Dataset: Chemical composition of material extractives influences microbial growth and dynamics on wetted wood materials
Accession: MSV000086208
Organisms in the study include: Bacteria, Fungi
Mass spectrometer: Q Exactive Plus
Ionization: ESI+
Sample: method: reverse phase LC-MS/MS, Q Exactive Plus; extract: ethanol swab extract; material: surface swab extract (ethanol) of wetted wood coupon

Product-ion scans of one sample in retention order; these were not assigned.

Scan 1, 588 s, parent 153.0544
73.0647 100
153.0544 93
89.0595 46
135.1013 34
117.0908 14
138.0310 14
115.9638 14
117.9589 11
88.0041 10
74.0679 9
125.0597 9
111.9682 7
136.1051 7
79.9963 7

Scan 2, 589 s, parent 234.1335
217.1064 100
173.0804 58
155.0699 42
111.0438 23
175.1478 6
199.0961 6
218.1105 5
101.0592 5
113.9633 5
189.0207 5
83.0487 4
100.1117 3
159.1159 3
151.0385 2

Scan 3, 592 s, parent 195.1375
113.9636 100
89.0596 19
72.9370 13
163.0747 12
81.0334 12
112.9666 12
113.9403 8
135.1167 7
81.0698 6
195.1382 5
109.9585 3
154.9668 3
135.0438 3
108.9613 3

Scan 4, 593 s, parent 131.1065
113.9635 100
115.9639 43
88.0041 21
78.9988 20
77.9986 14
72.9370 8
75.0259 8
87.0039 8
127.9793 8
73.0646 7
89.0596 7
98.9611 4
112.9665 4
68.9934 4

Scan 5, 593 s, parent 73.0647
73.0647 100
58.0966 16
66.1805 16
56.0497 15
53.0342 13
71.0164 13

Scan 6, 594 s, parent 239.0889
105.0333 100
163.0750 68
59.0491 26
239.0887 17
123.0802 7
121.1006 6
148.1082 5
147.1288 4
105.9520 4
138.0249 4
107.1215 4
89.0939 4

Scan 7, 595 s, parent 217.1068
155.0701 100
173.0807 73
217.1058 71
111.0439 47
83.0491 25
101.0595 10
69.0699 8
55.0544 7
83.0853 4
174.0849 4
163.1485 3
111.1167 3
199.0961 3
81.0697 3

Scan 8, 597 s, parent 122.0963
70.0125 100
61.0074 85
56.9650 36
122.0962 35
79.0178 35
77.0203 5
86.0254 4
70.9802 3
81.0696 3
67.0541 1
79.0539 1
95.0490 1
88.0228 1

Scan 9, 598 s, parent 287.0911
153.0543 100
163.0387 45
125.0597 29
135.0438 23
287.0892 20
137.0597 13
137.0229 12
151.0389 12
177.0544 8
93.0333 4
69.0697 3
111.1161 3
271.0560 2
107.0494 2

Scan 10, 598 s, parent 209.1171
84.9595 100
125.9860 19
59.0493 17
121.0645 7
149.0601 4
117.9593 3
74.0680 2
149.1328 2
81.0695 2
156.0179 2
145.1457 2
162.0509 2
57.0699 2
79.9974 2

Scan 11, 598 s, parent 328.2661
75.0259 100
98.9839 49
137.0231 32
286.2197 17
117.0726 12
153.0544 6
93.0365 5
138.0263 5
98.0564 3
204.9296 3

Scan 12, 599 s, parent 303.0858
135.0438 100
163.0386 84
169.0492 40
303.0852 28
153.0543 26
285.0749 25
275.0909 14
137.0232 13
107.0489 13
137.0593 8
109.0282 7
141.0546 7
111.0440 6
165.0544 6

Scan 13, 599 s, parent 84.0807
84.0806 100
56.0497 29
76.9285 17

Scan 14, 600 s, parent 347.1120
75.0260 100
286.2192 50
304.2296 21
193.0494 21
133.0283 17
167.0702 17
179.0697 16
287.0909 16
287.2219 16
259.0964 14
117.0728 14
167.0337 13
165.0544 13
153.0542 12

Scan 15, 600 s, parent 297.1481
133.0646 100
107.0489 84
257.0801 51
121.0286 21
137.0226 11
147.0436 10
159.0796 7
149.0232 7
193.0149 6
248.8767 6
123.0429 5
80.0934 5
72.8846 4

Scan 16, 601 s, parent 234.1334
217.1067 100
173.0804 63
155.0701 32
111.0440 19
101.0593 12
83.0490 7
199.0952 5
218.1100 4
100.1121 4

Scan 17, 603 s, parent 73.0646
73.0646 100
65.0485 21
64.1814 19
55.5180 18

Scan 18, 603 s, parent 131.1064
113.9635 100
115.9638 42
88.0041 21
78.9988 17
77.9985 13
87.0037 8
127.9790 8
89.0594 7
112.9665 6
72.9370 6
73.0648 5
75.0261 5
68.9933 4
83.9964 4

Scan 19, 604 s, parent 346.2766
75.0260 100
286.2192 60
304.2293 27
117.0728 14
133.0281 10
165.0544 10
93.0365 9
193.0492 8
179.0701 7
287.2219 6
242.2297 6
167.0701 5
287.0912 5
259.0965 5

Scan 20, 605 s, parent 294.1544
157.0494 100
115.0388 25
129.0180 17
111.0079 4
158.0527 3
171.1383 3
183.9587 2
105.0184 2
133.0488 2

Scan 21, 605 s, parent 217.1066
155.0701 100
173.0806 84
217.1060 79
111.0440 54
83.0491 21
101.0598 10
199.0966 9
69.0699 8
95.0855 4
81.0698 4
67.0541 4
121.1009 4
93.0699 4
55.0544 3

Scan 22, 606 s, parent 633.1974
135.0438 100
317.1006 74
179.0697 47
289.1066 33
163.0391 22
147.0439 9
107.0491 8
167.0702 7
136.0472 7
150.1100 5
57.9041 3

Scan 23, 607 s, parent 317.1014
135.0437 100
179.0698 30
163.0386 30
107.0489 15
257.0801 12
229.0853 11
147.0437 11
289.1063 10
167.0700 7
317.1008 6
137.0594 4
155.0700 4
137.0231 3
136.0470 3

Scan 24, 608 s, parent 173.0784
132.0034 100
173.0788 81
104.0086 21
155.0700 13
109.1011 12
83.0489 12
150.0141 10
111.0439 10
67.0540 9
130.9660 9
122.0191 9
131.9305 9
95.0853 7
88.0988 5

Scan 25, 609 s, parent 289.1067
123.0439 100
153.0544 100
147.0438 35
154.0576 9
135.0439 9
149.0596 6
179.0701 6
124.0472 4
107.0490 3
119.0490 3
167.0697 2
148.0474 2
229.0861 2

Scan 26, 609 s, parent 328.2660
75.0260 100
98.9840 31
286.2194 16
117.0730 10
135.0438 9
93.0365 9
304.2284 3
105.0693 2
89.0415 2
153.0546 2
321.1627 2
242.2298 2
125.0953 2
205.8762 1

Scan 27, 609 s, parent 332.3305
332.3294 100
240.2676 46
91.0539 42
149.0596 27
98.9842 7
58.0652 7
95.0856 5
92.0569 4
67.9925 3

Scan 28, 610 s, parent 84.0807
84.0805 100
56.0496 33

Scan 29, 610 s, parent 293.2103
157.0494 100
115.0389 27
129.0179 17
185.0454 3
133.0499 3
208.8447 3
171.1380 3
57.0452 2
98.0022 2
64.0401 2
64.0439 2

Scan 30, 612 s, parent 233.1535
217.1069 100
233.1528 62
173.0809 42
155.0705 34
83.0490 29
123.0438 27
194.0235 21
111.0440 15
185.0182 10
136.0521 7
137.0596 7
109.0649 6
199.0952 5
156.1093 4

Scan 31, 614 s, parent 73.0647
73.0647 100
72.0806 27

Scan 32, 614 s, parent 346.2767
75.0261 100
286.2195 54
304.2298 24
117.0729 14
93.0366 8
287.2220 6
242.2298 5
89.0417 4
211.1326 4
230.2112 4
193.1223 4
76.0256 3
305.2330 3
293.2131 2

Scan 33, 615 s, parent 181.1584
113.9636 100
141.9587 31
97.9688 29
98.9841 19
100.9567 19
141.9833 12
72.9368 11
95.0854 9
56.9423 7
127.0148 5
140.9511 4
142.1224 4
127.9791 4
140.9614 4

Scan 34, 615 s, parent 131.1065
113.9635 100
115.9639 39
78.9988 20
88.0041 19
77.9986 14
87.0038 9
127.9791 7
112.9667 6
73.0647 6
75.0260 6
72.9370 6
89.0595 5
68.9934 4
83.9965 3

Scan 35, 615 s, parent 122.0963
70.0125 100
61.0074 76
122.0962 56
56.9650 41
79.0177 33
81.0697 5
77.0201 4
95.0489 4
86.0254 2
70.9802 1
62.9288 1
79.0540 1

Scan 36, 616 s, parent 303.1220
123.0439 100
167.0700 70
286.2186 56
121.0647 49
107.0489 30
161.0596 26
133.0648 24
75.0259 7
151.0393 6
149.0600 6
153.0544 5
111.1172 4
79.0541 4
91.0539 4

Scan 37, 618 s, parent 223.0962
149.0232 100
113.9636 36
141.9584 36
137.9640 17
97.9687 16
140.9613 8
177.0543 7
159.9455 7
182.9620 6
150.0263 5
96.9717 4
138.9720 4
156.9823 4
155.9750 4

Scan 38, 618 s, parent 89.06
72.0443 100
70.0649 68
72.0804 35
53.9765 11

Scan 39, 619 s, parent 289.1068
137.0595 100
121.0647 34
153.0547 14
112.2632 7
78.7720 6
62.4917 5
95.4534 5

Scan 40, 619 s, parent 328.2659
75.0260 100
135.0439 24
98.9841 20
107.0488 15
117.0728 14
286.2190 14
137.0595 12
93.0364 11
223.0592 8
121.0645 8
159.0802 7
185.0962 6
304.2297 5
205.1227 5

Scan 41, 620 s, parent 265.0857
247.0752 100
103.0541 99
91.0542 95
219.0804 94
131.0490 53
177.0907 24
237.0907 19
147.0442 7
191.0848 7
248.0781 6
247.0995 6
220.0840 5
209.0969 4
218.0725 4

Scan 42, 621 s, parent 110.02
77.9987 100
72.9370 92
87.0039 63
67.0543 21
68.9933 20
82.9962 19
88.0043 15
90.9477 14
71.9404 14
69.0698 12
63.9346 11
81.0696 10

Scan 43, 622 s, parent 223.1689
149.0232 100
141.9584 56
113.9636 50
97.9686 24
137.9640 20
140.9615 12
177.0546 7
223.1690 7
182.9616 7
159.9460 6
138.9716 6
96.9717 6
150.0264 6
171.0090 5

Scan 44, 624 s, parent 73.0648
73.0646 100
69.0382 15
71.3695 13
62.7006 13
61.2833 12
58.5994 12
63.3321 12

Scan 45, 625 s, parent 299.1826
299.1823 100
235.0750 86
107.0490 38
236.0778 33
207.0795 28
263.0716 5
208.0826 4
69.0698 4
99.8674 3

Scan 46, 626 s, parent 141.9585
70.0125 100
61.0074 87
79.0177 36
56.9650 9
86.0255 8
77.0203 7
60.0444 7
83.0853 3
100.9565 3
101.0544 3
95.0854 2
81.0699 2
55.0544 2
97.1010 2

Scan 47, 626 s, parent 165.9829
73.0647 100
124.9562 73
142.9668 68
84.9596 58
59.0493 42
125.9639 20
111.0209 13
95.0854 9
130.0095 6
138.1203 6
79.8959 6
78.9548 5
63.9998 5

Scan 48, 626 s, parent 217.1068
155.0700 100
217.1053 82
173.0806 75
111.0439 47
83.0489 15
199.0962 9
69.0699 6
101.0596 5
135.9257 4
133.9299 4
174.0847 4
127.0750 4
85.0645 4
95.0851 4

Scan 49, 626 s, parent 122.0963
122.0962 100
70.0125 78
61.0074 64
56.9649 33
79.0177 27
81.0696 6
77.0200 6
79.0539 5
95.0485 5
94.0648 2
93.0699 2
67.0542 2
86.0258 1
103.9554 1

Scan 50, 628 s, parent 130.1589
113.9636 100
112.9667 14
77.9987 13
87.0040 9
127.9792 7
72.9371 5
89.0597 5
111.9683 5
130.1590 5
68.9935 4
82.9965 3
114.9657 2
85.0065 1
73.0649 1

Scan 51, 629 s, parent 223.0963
149.0230 100
141.9583 38
113.9634 36
97.9686 16
137.9638 11
177.0542 8
140.9615 7
182.9613 5
150.0267 5
95.0853 4
159.9457 4
96.9716 4
138.9718 4
149.1320 4

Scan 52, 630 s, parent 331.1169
149.0594 100
98.9839 51
91.0542 39
149.0234 20
177.0541 18
95.0855 10
77.0226 9
135.1166 8
75.0261 8
76.0255 7
303.1248 6
109.1010 6
179.0696 5
167.0705 5

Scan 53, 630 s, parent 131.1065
113.9635 100
115.9639 21
77.9986 13
88.0041 9
78.9988 8
87.0039 8
127.9791 7
72.9370 6
112.9666 4
68.9934 4
114.9663 3
82.9962 2
75.0262 2
89.0596 2

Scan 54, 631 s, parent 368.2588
193.0493 100
297.1129 17
368.2579 16
327.0756 13
105.0335 10
296.2896 8
247.0995 7
265.1062 7

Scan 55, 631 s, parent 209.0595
84.9596 100
209.0594 88
59.0492 22
168.0783 18
125.9862 7
126.9720 6
95.0854 6
153.1270 6
117.9595 5
166.9714 5
135.1169 4
140.0550 4
99.0436 4
87.0438 4

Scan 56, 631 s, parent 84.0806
84.0807 100
56.0496 81
60.9893 47
59.9281 36

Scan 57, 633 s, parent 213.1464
172.1692 100
131.9295 27
94.0650 14
213.1462 10
171.0992 4
95.0856 3
130.9333 3
154.9664 3
173.1730 2
57.0700 2
139.0025 2
79.0543 2
90.1122 2
59.9373 1

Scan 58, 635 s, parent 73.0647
73.0645 100
56.8690 15

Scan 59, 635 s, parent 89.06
72.0442 100
70.0650 95

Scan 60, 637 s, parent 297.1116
237.0905 100
219.0800 62
91.0541 59
247.0748 42
209.0957 35
103.0540 27
131.0490 23
159.0438 13
238.0941 10
220.0835 6
265.0847 6
248.0784 4
191.0851 4
133.0281 3

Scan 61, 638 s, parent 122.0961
122.0961 100
70.0125 39
61.0074 36
79.0176 18
56.9650 16
81.0696 7
95.0489 6
79.0537 4
103.9555 3
94.0652 2
105.0329 1
62.9292 1
79.9034 1
93.0566 1

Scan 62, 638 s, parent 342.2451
135.0438 100
75.0260 85
301.1404 32
281.0801 31
159.0441 30
137.0593 23
114.0913 22
136.0478 18
91.0541 14
223.0757 13
282.0837 13
251.0704 13
291.0661 11
117.0728 11

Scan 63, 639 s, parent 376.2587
376.2585 100
226.2163 35
75.0260 33
118.0318 17
302.1861 9
256.2089 8
230.2657 6
263.0287 6
209.1284 5
224.2381 5
359.9115 5
344.8851 4
135.9477 4
68.0862 4

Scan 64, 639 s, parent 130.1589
113.9635 100
112.9666 14
77.9986 13
87.0039 8
127.9791 8
130.1589 7
72.9370 6
89.0596 5
111.9682 5
68.9934 4
82.9963 3
114.9649 3
84.0806 2
75.0259 2

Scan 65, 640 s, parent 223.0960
149.0231 100
141.9583 53
113.9635 47
97.9686 23
137.9640 23
140.9612 11
182.9613 10
177.0547 8
138.9719 6
155.9742 6
96.9715 6
141.9355 5
159.9458 5
72.9370 5

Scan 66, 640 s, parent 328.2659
75.0260 100
135.0438 18
286.2189 15
117.0728 13
304.2296 8
93.0365 8
98.9840 7
89.0415 4
175.0389 4
136.0473 4
76.0255 3
242.2295 3
287.2209 2
107.0518 2

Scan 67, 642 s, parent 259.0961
189.9984 100
259.0962 95
199.0038 52
135.0438 32
202.0082 26
203.0336 23
127.9791 20
180.9927 16
113.9636 9
210.9906 8
227.0685 6
206.0112 6
211.0126 6
194.9958 6

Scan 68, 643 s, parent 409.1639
175.0387 100
151.0387 70
368.2581 37
341.1022 5
105.0329 4
221.0799 3
211.2609 3
369.2604 3
153.8228 2
148.9891 2
137.0125 2
136.9510 2
62.9282 2
51.9322 2

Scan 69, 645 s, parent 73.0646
73.0647 100
56.6893 12

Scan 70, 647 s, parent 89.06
72.0444 100
70.0650 74
72.0806 17

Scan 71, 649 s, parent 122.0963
122.0962 100
61.0074 18
70.0125 13
79.0178 12
56.9648 8
81.0695 3
95.0488 3
79.0540 2
79.0216 2
62.9290 2
67.0543 2
91.0003 1
105.0328 1

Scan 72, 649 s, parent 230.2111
155.0139 100
137.0051 46
151.0030 43
113.9636 42
146.0090 39
109.1009 29
150.0033 28
127.0004 28
140.9979 26
129.9885 23
127.9996 23
136.0052 21
223.9919 21
209.0156 18

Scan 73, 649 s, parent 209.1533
209.1533 100
59.0492 12
84.9595 11
180.0885 10
191.0700 8
117.9594 6
109.1007 6
127.9527 6
87.0441 6
118.9235 5
201.1783 5

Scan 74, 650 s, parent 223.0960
149.0231 100
113.9635 32
141.9584 31
137.9640 17
97.9686 13
140.9613 8
177.0542 8
182.9619 8
138.9719 5
96.9718 5
159.9458 5
150.0264 5
155.9746 4
72.9368 3

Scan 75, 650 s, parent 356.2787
161.0958 100
249.1848 80
279.0645 73
177.0909 45
251.0698 39
307.0597 38
176.1194 29
118.0776 18
280.0695 8
159.1173 5
235.0757 5
175.1118 5
308.0616 5
296.7453 4

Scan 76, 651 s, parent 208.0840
179.0852 100
84.9596 58
73.0648 57
208.0842 40
59.0494 35
180.0886 32
178.0777 9
117.9600 8
125.9861 7
191.0708 4
101.0594 4

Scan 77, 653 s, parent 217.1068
155.0699 100
217.1059 89
173.0804 78
111.0439 55
83.0489 30
101.0596 10
127.9794 5
156.0741 4
199.0960 4
69.0700 4
129.0544 4
135.9265 4
174.0844 3
203.0336 3

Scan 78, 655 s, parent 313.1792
107.0490 100
91.0541 52
235.0750 39
149.0233 25
236.0785 11
207.0801 9
121.0645 7
147.0802 6
263.0701 6
108.0524 4
92.0574 2
208.0835 2
175.1116 2
264.0739 2

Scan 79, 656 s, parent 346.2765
75.0260 100
286.2191 60
304.2296 20
117.0728 14
93.0366 8
287.2217 6
242.2294 5
230.2111 4
89.0415 3
305.2331 2
260.2402 2
76.0255 2
318.2446 1
107.0521 1

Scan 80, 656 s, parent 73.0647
73.0647 100
68.2848 20

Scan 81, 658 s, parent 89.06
72.0442 100
70.0651 50
72.0806 21

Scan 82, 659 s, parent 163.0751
105.0335 100
89.0596 39
163.0755 31
57.0700 31
145.0647 14
80.0777 6
55.0546 5
83.0856 5

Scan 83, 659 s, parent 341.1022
135.0438 100
281.0800 39
159.0438 23
223.0751 13
221.0803 13
251.0696 12
291.0640 12
263.0698 10
253.0849 8
149.0232 6
136.0475 6
75.0258 5
252.0732 4
147.0442 4

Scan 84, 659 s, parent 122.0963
122.0963 100
70.0126 12
61.0075 10
56.9648 5
81.0698 5
79.0177 3
62.9290 2
103.9552 2
79.0541 2
95.0491 2
52.8952 1

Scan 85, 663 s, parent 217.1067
155.0701 100
173.0808 91
217.1055 91
111.0440 64
83.0491 28
101.0592 13
199.0953 11
174.0837 5
69.0699 5
55.0543 4
135.9258 4
127.0747 4
59.9832 2

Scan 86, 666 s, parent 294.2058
157.0494 100
221.1170 55
235.0754 51
161.0961 28
207.0802 27
115.0389 26
171.1381 21
129.0182 21
203.1065 20
165.0549 11
121.0650 6
222.1199 5
158.0526 4
263.0702 4

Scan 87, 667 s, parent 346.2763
75.0260 100
286.2192 62
304.2298 23
117.0729 15
93.0366 7
287.2219 6
242.2295 5
230.2112 4
89.0416 3
305.2324 2
76.0255 2
260.2403 2
318.2454 1
107.0523 1

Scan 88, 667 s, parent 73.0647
73.0647 100
64.1239 21
53.5703 21
54.5080 18

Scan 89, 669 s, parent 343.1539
163.0751 100
105.0334 89
75.0259 42
301.1410 5
240.2145 4
302.1427 4
164.0787 3

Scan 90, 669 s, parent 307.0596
203.0699 100
251.0697 73
288.2203 35
219.0795 26
91.0541 16
307.0593 13
103.0540 11
131.0490 9
283.9648 8
190.9129 7
142.8374 7
77.8929 7
129.8305 6
220.0835 6

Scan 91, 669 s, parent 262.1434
262.1436 100
75.0260 18
161.0961 11
207.0811 3
221.1167 3
93.0361 2
258.1514 2
235.0739 1
120.0740 1
121.0914 1
